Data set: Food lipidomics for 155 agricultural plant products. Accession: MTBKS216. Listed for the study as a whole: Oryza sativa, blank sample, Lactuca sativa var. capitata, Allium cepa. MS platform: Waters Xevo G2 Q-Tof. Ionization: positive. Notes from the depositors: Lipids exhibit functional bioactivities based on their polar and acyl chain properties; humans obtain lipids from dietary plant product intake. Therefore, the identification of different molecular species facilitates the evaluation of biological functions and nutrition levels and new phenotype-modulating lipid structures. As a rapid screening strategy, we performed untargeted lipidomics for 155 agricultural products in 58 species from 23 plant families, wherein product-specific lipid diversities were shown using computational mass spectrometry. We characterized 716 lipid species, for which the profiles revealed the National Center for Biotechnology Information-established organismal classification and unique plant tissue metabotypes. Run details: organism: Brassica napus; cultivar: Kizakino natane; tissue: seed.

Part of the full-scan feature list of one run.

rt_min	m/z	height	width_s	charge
0.53	199.1749	4.9e2	4	-
0.53	198.0955	3.3e2	1	-
0.54	199.1679	8.1e2	2	-
0.54	207.1743	4.8e2	8	-
0.54	195.1268	3.8e2	3	-
0.54	279.1557	3.5e2	2	-
0.55	279.1734	4.8e2	4	-
0.55	391.2807	5.9e2	7	-
0.55	205.0851	3.6e2	2	-
0.56	251.1890	8.4e2	7	1
0.56	209.1532	3.6e2	2	-
0.56	173.1584	4.0e2	2	-
0.57	249.2081	1.1e3	3	-
0.57	251.1774	7.1e2	3	-
0.57	228.1927	1.3e3	2	-
0.57	327.0098	8.5e2	5	-
0.57	253.1764	6.2e2	2	-
0.58	190.9598	1.4e3	2	-
0.58	158.1549	5.3e2	4	-
0.58	171.1527	1.8e3	3	-
0.58	237.1880	5.3e2	4	-
0.58	311.2204	3.5e2	3	-
0.59	117.0911	8.0e2	2	-
0.59	329.0062	7.7e2	3	-
0.59	391.2881	6.3e2	3	1
0.59	195.1241	5.4e2	2	-
0.59	145.9902	4.8e2	3	-
0.60	190.9564	1.5e3	2	-
0.60	151.0976	6.0e2	4	-
0.60	147.9880	3.9e2	2	-
0.60	149.0307	3.6e2	6	-
0.61	258.1137	4.8e2	2	-
0.62	249.2089	1.3e3	2	-
0.62	129.1041	9.1e2	6	-
0.62	158.1547	5.2e2	2	-
0.62	163.1304	3.9e2	2	-
0.62	207.1634	3.4e2	3	-
0.63	193.1486	5.4e2	2	-
0.64	327.0122	3.7e2	4	-
0.66	446.2553	4.2e2	6	-
0.67	119.0884	1.3e3	7	-
0.67	151.0979	5.2e2	7	-
0.67	397.2017	4.3e2	6	-
0.70	281.1326	4.8e2	5	-
0.70	267.1532	3.5e2	6	-
0.71	193.1460	8.2e2	4	-
0.71	474.2708	7.3e2	9	-
0.71	223.0935	3.6e2	2	-
0.71	281.1497	3.3e2	5	-
0.72	391.2821	6.1e2	6	-
0.72	215.0258	3.5e2	6	-
0.73	198.1869	5.0e2	4	-
0.74	172.1692	4.0e2	5	-
0.74	219.1708	3.3e2	2	-
0.75	119.0927	4.8e2	6	-
0.76	417.2223	8.0e2	2	-
0.76	313.2396	9.4e2	8	-
0.76	295.2282	6.2e2	7	-
0.76	277.2160	5.5e2	4	-
0.77	195.1234	3.6e2	7	-
0.77	171.1334	3.4e2	5	-
0.78	114.0931	4.9e2	3	-
0.79	193.1366	5.2e2	2	-
0.80	228.1979	9.6e2	4	-
0.80	234.0588	3.7e2	3	-
0.80	392.2841	3.6e2	2	-
0.80	219.1762	5.0e2	3	-
0.80	139.0506	4.5e2	7	-
0.80	433.2502	4.3e2	1	-
0.80	335.2149	3.4e2	5	-
0.81	279.1609	4.6e2	2	-
0.82	251.1805	1.0e3	2	1
0.83	164.0131	4.9e2	2	-
0.83	156.1151	3.6e2	3	-
0.83	111.0919	4.6e2	2	-
0.83	139.0437	5.7e2	3	-
0.83	207.1624	4.4e2	3	-
0.83	199.1834	4.1e2	3	-
0.84	267.1483	3.5e2	2	-
0.84	105.9573	5.8e2	2	-
0.84	155.9723	3.9e2	2	-
0.85	105.9533	9.0e2	2	-
0.85	170.1327	1.7e3	1	-
0.85	279.0931	3.4e2	3	-
0.85	279.1635	9.6e2	2	-
0.85	196.9985	8.4e2	3	-
0.85	145.9809	4.0e2	2	-
0.86	119.0825	4.5e2	2	-
0.87	193.1425	3.5e2	4	-
0.87	226.1881	4.0e2	2	-
0.87	195.1230	3.6e2	4	-
0.88	172.1540	6.1e2	1	-
0.88	211.1706	3.3e2	10	-
0.88	129.1034	1.0e3	12	-
0.88	151.0967	7.4e2	2	-
0.88	198.1890	4.9e2	2	-
0.88	166.9635	6.3e2	1	-
0.88	258.1195	4.8e2	2	-
0.88	267.1380	4.6e2	2	-
0.89	145.9907	8.3e2	2	-
0.89	114.0907	5.1e2	1	-
0.89	229.1936	4.5e2	1	-
0.90	391.2921	5.7e2	3	-
0.90	193.1401	4.4e2	3	-
0.91	135.1212	4.6e2	1	-
0.91	295.2269	4.3e2	2	-
0.91	209.1926	4.0e2	5	-
0.92	391.2734	8.7e2	2	-
0.92	139.0448	5.5e2	3	-
0.92	267.1523	4.8e2	2	-
0.93	155.9715	6.4e2	3	-
0.93	267.1426	4.7e2	2	-
0.94	215.0215	4.0e2	3	-
0.94	193.1451	3.8e2	3	-
0.94	196.9972	3.7e2	3	-
0.94	191.1796	3.5e2	1	-
0.95	228.1955	1.3e3	4	-
0.95	114.0928	4.6e2	3	-
0.95	171.1273	6.2e2	1	-
0.96	234.0529	4.2e2	3	-
0.96	151.0937	5.9e2	1	-
0.97	251.1872	8.6e2	3	-
0.97	199.1732	7.9e2	4	-
0.97	149.0309	4.0e2	2	-
0.97	313.2528	3.5e2	2	-
0.97	155.9766	3.3e2	2	-
0.98	163.1299	6.8e2	2	-
0.98	151.1000	3.4e2	2	-
0.98	114.0874	5.5e2	2	-
0.98	145.9875	4.7e2	2	-
0.98	157.1309	4.3e2	2	-
0.98	193.1484	3.3e2	3	-
0.99	293.2095	6.2e2	3	-
0.99	297.2391	5.4e2	1	-
1.00	111.0902	7.3e2	2	-
1.00	244.1942	3.6e2	2	-
1.00	340.2440	4.9e2	3	-
1.00	119.0887	4.8e2	5	-
1.00	198.1636	4.0e2	1	-
1.01	267.1468	4.5e2	2	-
1.01	119.0921	4.1e2	2	-
1.01	172.9528	3.5e2	3	-
1.01	228.1974	1.4e3	2	-
1.01	295.2298	5.6e2	2	-
1.01	164.9600	4.0e2	2	-
1.02	215.0241	4.6e2	3	-
1.02	207.1557	4.2e2	2	-
1.03	199.1714	4.3e2	2	-
1.03	226.1809	4.0e2	2	-
1.04	155.9688	6.3e2	1	-
1.04	315.2552	5.5e2	2	-
1.04	195.1235	3.3e2	2	-
1.04	228.1962	1.2e3	5	-
1.04	294.2074	8.4e2	3	-
1.04	102.0902	8.2e2	1	-
1.05	266.2217	5.8e2	1	-
1.05	139.0415	4.6e2	3	-
1.05	156.1116	3.4e2	2	-
1.05	205.0744	5.4e2	2	-
1.06	193.1417	4.0e2	4	-
1.06	237.1853	4.0e2	3	-
1.06	294.2022	6.8e2	2	-
1.07	293.1790	4.0e2	2	-
1.07	241.2135	3.6e2	3	-
1.07	145.9858	7.2e2	3	-
1.07	114.0891	4.3e2	1	-
1.08	279.1593	7.9e2	4	-
1.08	251.1843	7.4e2	4	-
1.09	193.1541	3.3e2	2	-
1.09	221.1183	1.1e3	2	-
1.09	105.9546	7.4e2	11	-
1.09	149.0247	7.1e2	8	-
1.09	266.2224	5.0e2	2	-
1.09	117.0919	4.0e2	1	-
1.09	121.1199	3.9e2	2	-
1.10	249.1832	6.7e2	2	-
1.10	266.2182	4.3e2	4	-
1.10	199.1746	4.2e2	3	-
1.10	258.1327	4.1e2	2	-
1.10	392.2822	3.5e2	1	-
1.10	135.1013	3.4e2	2	-
1.11	215.0219	4.3e2	2	-
1.11	187.1254	3.6e2	1	-
1.11	279.2311	3.5e2	1	-
1.11	147.9830	5.3e2	3	-
1.11	193.1454	4.7e2	5	-
1.12	199.1696	6.7e2	2	-
1.12	277.1799	1.1e3	5	-
1.13	221.1151	9.7e2	3	-
1.13	237.1727	4.4e2	1	-
1.14	228.1935	1.1e3	2	1
1.14	119.0875	4.6e2	2	-
1.14	329.0109	3.4e2	2	-
1.15	195.1235	6.6e2	2	-
1.15	279.1640	7.3e2	2	-
1.15	227.2013	3.7e2	4	-
1.15	293.2100	3.3e2	3	-
1.15	221.1176	5.9e2	3	-
1.15	234.0562	3.5e2	2	-
1.16	294.2057	4.5e2	2	-
1.16	207.1578	4.3e2	3	-
1.17	114.0912	5.6e2	3	-
1.17	251.1853	1.3e3	3	-
1.17	277.1825	5.9e2	3	-
1.18	149.0237	4.9e2	3	-
1.18	309.2146	4.4e2	1	-
1.18	121.1211	3.9e2	1	-
1.18	237.1854	3.4e2	5	-
1.19	247.2270	3.8e2	4	-
1.20	190.9618	1.6e3	2	-
1.20	269.2484	1.0e3	3	-
1.20	195.1299	3.4e2	3	-
1.20	252.1918	3.3e2	2	-
1.21	391.2853	1.1e3	6	-
1.21	277.2138	7.5e2	5	-
1.21	193.1480	5.6e2	3	-
1.21	117.0901	3.6e2	2	-
1.21	111.1154	3.3e2	4	-
1.21	193.1420	4.9e2	8	-
1.21	119.0886	4.2e2	7	-
1.22	241.2108	7.4e2	2	-
1.22	293.2038	6.4e2	3	-
1.22	172.1296	3.8e2	3	-
1.23	119.0909	5.2e2	5	-
1.24	399.3998	1.6e3	4	-
1.24	237.1713	5.3e2	4	-
1.24	207.1544	3.9e2	5	-
1.24	172.9556	3.8e2	4	-
1.25	151.0964	5.6e2	6	-
1.25	226.1791	3.4e2	10	-
1.26	399.3903	1.1e3	5	-
1.26	316.2837	5.0e2	7	-
1.27	222.1839	3.8e2	4	-
1.28	123.9336	3.8e2	4	-
1.29	150.0305	6.6e2	3	-
1.29	202.2091	4.6e2	2	-
1.29	139.0459	4.0e2	6	-
1.30	301.1322	3.5e2	6	-
1.32	187.1251	5.7e2	3	-
1.32	209.0831	4.7e2	5	-
1.32	281.2448	4.0e2	6	-
1.32	191.0740	3.3e2	2	-
1.32	259.1845	6.8e2	3	-
1.32	199.1617	4.2e2	7	-
1.33	103.9540	6.6e2	3	-
1.33	265.1386	4.7e2	5	-
1.33	384.3127	4.3e2	2	-
1.33	309.2262	3.7e2	3	-
1.34	518.3162	8.6e2	4	-
1.34	391.2750	5.6e2	3	-
1.34	251.1848	9.5e2	3	-
1.34	281.2488	9.2e2	2	-
1.34	391.2830	7.7e2	4	-
1.34	139.0484	4.3e2	1	-
1.34	253.2127	4.2e2	3	-
1.34	145.9842	4.0e2	2	-
1.35	228.1969	1.1e3	11	-
1.35	103.9572	9.5e2	15	-
1.35	121.1247	4.1e2	1	-
1.35	305.2589	4.0e2	2	-
1.35	150.0279	7.6e2	3	-
1.36	267.1434	3.3e2	3	-
1.36	105.9547	6.8e2	3	-
1.36	273.1857	3.5e2	4	-
1.37	102.0919	6.4e2	1	-
1.37	251.2030	5.0e2	2	-
1.37	119.0936	3.5e2	2	-
1.37	267.1532	5.1e2	2	-
1.37	114.0922	4.4e2	2	-
1.37	519.3267	3.6e2	3	-
1.38	171.1266	5.1e2	3	-
1.38	279.1016	3.7e2	2	-
1.38	207.1581	4.9e2	2	-
1.39	164.9576	6.7e2	2	-
1.39	111.1168	4.1e2	2	-
1.39	121.1253	6.3e2	1	-
1.39	139.0426	5.1e2	4	-
1.39	151.0996	4.2e2	5	-
1.39	172.9557	3.3e2	2	-
1.40	226.1771	3.3e2	1	-
1.41	228.1955	9.8e2	3	-
1.41	326.2627	3.8e2	3	-
1.42	199.1703	8.7e2	6	-
1.42	172.1504	3.6e2	1	-
1.43	259.2042	5.6e2	4	-
1.43	248.2285	4.0e2	1	-
1.43	179.0670	3.7e2	2	-
1.43	155.9707	5.1e2	1	-
1.44	247.2266	7.2e2	3	-
1.44	296.2257	6.4e2	3	-
1.44	317.2065	6.0e2	5	-
1.44	255.2311	5.4e2	2	-
1.45	280.1599	5.6e2	2	-
1.45	261.2394	5.4e2	1	-
1.45	193.1437	4.2e2	2	-
1.45	171.1028	5.0e2	2	-
1.45	278.2188	1.6e3	3	-
1.46	172.1539	4.5e2	2	-
1.47	278.2246	7.5e2	3	-
1.47	237.1756	3.4e2	2	-
1.47	156.1115	3.4e2	2	-
1.48	261.2426	7.8e2	6	-
1.48	195.1238	5.9e2	6	-
1.48	121.1212	5.2e2	2	-
1.48	163.1307	5.5e2	2	-
1.48	114.0936	4.0e2	4	-
1.49	261.2476	8.4e2	3	-
1.49	309.2312	3.9e2	4	-
1.49	247.2213	3.4e2	3	-
1.49	318.3003	7.6e2	4	-
1.49	105.9530	5.6e2	2	-
1.49	267.1484	4.2e2	3	-
1.49	494.3210	3.7e2	2	-
1.50	251.1843	1.0e3	6	-
1.50	328.2639	5.1e2	2	-
1.50	207.1654	5.1e2	6	-
1.51	190.9597	1.8e3	7	-
1.51	621.3651	5.5e2	3	-
1.51	279.1607	1.6e3	9	-
1.51	227.1955	4.8e2	3	-
1.51	119.0902	4.3e2	4	-
1.51	228.1956	1.2e3	4	-
1.51	482.4036	3.4e2	2	-
1.52	205.0933	5.0e2	2	-
1.52	105.9557	4.2e2	3	-
1.52	145.9865	3.7e2	4	-
1.52	139.0516	8.2e2	1	-
1.53	198.0986	6.6e2	1	-
1.53	205.0845	4.4e2	1	-
1.53	293.1936	3.6e2	2	-
1.53	620.3621	1.5e3	3	-
1.54	153.1308	5.7e2	1	-
1.54	123.9338	3.9e2	2	-
1.54	252.1931	3.9e2	2	-
1.55	171.1524	1.6e3	3	-
1.55	625.3194	4.8e2	4	-
1.55	374.2782	4.6e2	2	-
1.55	234.0597	6.3e2	1	-
1.55	369.1241	5.3e2	2	-
1.56	103.9563	9.3e2	4	-
1.56	297.2423	4.6e2	2	-
1.56	366.3020	3.8e2	1	-
1.57	156.1150	3.4e2	1	-
1.57	195.1283	4.2e2	3	-
1.57	298.2748	1.4e3	2	-
1.57	521.3388	4.9e2	1	-
1.57	299.2580	3.8e2	2	-
1.58	251.1837	8.6e2	4	-
1.58	139.0429	6.0e2	3	-
1.58	275.2553	4.7e2	3	-
1.58	193.1453	3.9e2	3	-
1.58	658.5010	3.3e2	2	-
1.58	267.1422	3.3e2	5	-
1.59	226.1831	4.1e2	2	-
1.60	105.9575	5.6e2	4	-
1.60	280.2673	5.3e2	2	-
1.60	163.1341	3.8e2	2	-
1.60	321.2421	5.2e2	3	-
1.60	205.0858	5.2e2	3	-
1.60	317.2043	3.7e2	4	-
1.60	172.1611	3.6e2	3	-
1.61	229.1976	3.6e2	3	-
1.61	263.2429	3.5e2	2	-
1.61	299.2694	4.1e2	3	-
1.61	157.0916	3.5e2	1	-
1.62	278.2152	5.8e2	2	-
1.62	121.1244	3.5e2	8	-
1.62	269.2470	4.6e2	3	-
1.62	228.1975	1.5e3	9	-
1.62	297.2363	8.0e2	2	-
1.62	199.1722	8.0e2	2	-
1.62	418.2427	6.2e2	3	-
1.63	278.2208	5.3e2	2	-
1.63	139.0464	4.8e2	4	-
1.63	215.0253	3.7e2	3	-
1.63	281.2427	3.4e2	3	-
1.63	193.1451	5.3e2	4	-
1.63	103.9638	4.7e2	3	-
1.63	207.1642	3.6e2	3	-
1.64	309.2308	3.3e2	3	-
1.64	119.0921	5.1e2	2	-
1.64	237.1757	4.8e2	1	-
1.64	179.0706	3.9e2	3	-
1.65	504.3184	6.1e2	2	-
1.65	102.0928	4.2e2	3	-
1.65	280.2627	6.2e2	2	-
1.65	329.1565	5.1e2	3	-
1.66	279.0933	4.4e2	1	-
1.66	139.0429	5.6e2	2	-
1.67	194.1196	6.3e2	1	-
1.67	391.2885	7.6e2	2	-
1.67	195.1236	6.1e2	1	-
1.67	309.2280	3.3e2	3	-
1.68	149.0238	9.8e2	5	-
1.68	111.0937	4.6e2	1	-
1.68	394.3598	4.6e2	2	-
1.68	392.2890	3.6e2	2	-
1.68	215.0199	3.5e2	2	-
1.68	570.4651	3.9e2	3	-
1.69	287.2254	1.1e3	4	-
